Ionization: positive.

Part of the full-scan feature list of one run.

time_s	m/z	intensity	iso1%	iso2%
122	430.229	1.5e4	20	-
122	352.198	1.2e4	-	-
122	438.212	1.2e4	49	-
122	283.127	9.3e3	-	-
122	387.186	8.7e3	20	-
122	334.648	8.7e3	40	-
122	329.673	7.4e3	-	-
122	630.343	7.0e3	34	-
122	405.198	6.2e3	-	-
122	465.171	5.7e3	39	-
122	517.259	5.2e3	-	-
122	201.124	4.9e3	-	-
122	470.705	4.5e3	45	-
122	407.689	1.3e4	-	-
122	348.102	1.1e4	-	-
122	285.487	7.7e3	-	-
122	426.660	4.9e3	-	-
123	472.239	2.2e4	21	-
123	187.098	1.8e4	24	-
123	390.209	9.4e3	-	-
123	247.128	6.3e3	-	-
123	255.598	5.6e3	-	-
123	170.059	4.3e3	-	-
123	298.042	5.9e3	-	-
123	126.991	4.3e3	-	-
124	377.666	1.0e4	45	-
124	176.556	5.2e3	-	-
124	502.249	1.4e4	25	6
124	716.378	5.3e3	-	-
124	231.904	4.3e3	-	-
125	395.903	5.7e3	68	-
125	360.202	4.5e3	42	-
125	218.974	4.4e3	-	-
125	513.095	2.5e4	17	11
125	361.167	1.6e4	-	-
125	340.072	1.2e4	-	-
125	443.113	7.4e3	-	-
125	176.071	5.5e3	-	-
126	405.157	3.4e4	21	-
126	302.195	5.7e3	-	-
126	481.245	6.8e3	35	-
126	272.933	6.0e3	-	-
127	242.100	1.1e4	-	-
127	129.536	6.0e3	-	-
127	195.123	1.9e4	-	-
127	258.064	1.7e4	-	-
127	233.077	1.4e4	-	-
127	217.372	1.3e4	-	-
127	433.223	1.1e4	41	-
127	117.039	7.8e3	-	-
127	138.541	5.8e3	-	-
127	150.050	5.6e3	-	-
127	299.091	4.9e3	-	-
127	276.075	4.7e3	-	-
127	218.977	4.3e3	-	-
127	449.208	4.7e3	-	-
128	382.157	6.1e3	-	-
128	334.112	5.6e3	-	-
128	327.161	5.0e3	36	-
128	252.071	1.1e4	-	-
129	201.122	7.6e3	-	-
129	250.103	6.8e3	-	-
129	456.243	6.0e3	-	-
129	204.134	5.3e3	-	-
129	247.128	2.9e4	-	-
129	461.251	2.4e4	17	-
129	347.850	1.9e4	59	-
129	460.751	1.8e4	-	-
129	406.200	1.6e4	38	-
129	390.211	1.3e4	-	-
129	521.268	1.2e4	57	-
129	344.684	1.1e4	37	-
129	419.137	1.1e4	24	-
129	286.106	8.8e3	27	-
129	407.215	7.7e3	35	-
129	360.497	7.5e3	-	-
129	417.241	6.0e3	18	-
129	320.152	5.4e3	45	-
129	424.191	5.2e3	39	-
129	425.177	5.1e3	61	-
129	231.633	5.1e3	-	-
129	375.148	4.9e3	-	-
129	533.256	1.1e4	25	-
129	229.118	5.4e3	-	-
130	501.142	5.1e3	46	-
130	218.151	6.2e3	-	-
130	231.907	5.0e3	-	-
131	272.933	5.9e3	-	-
131	176.554	4.4e3	-	-
131	118.122	5.8e3	-	-
131	139.018	8.4e3	-	-
132	408.885	2.0e4	64	-
132	284.168	6.7e3	-	-
132	306.142	4.5e3	-	-
132	207.110	1.3e4	-	-
132	236.070	5.8e3	-	-
132	384.557	4.9e3	68	-
132	337.183	7.7e3	54	-
132	278.495	5.0e3	56	-
132	279.092	6.3e3	-	-
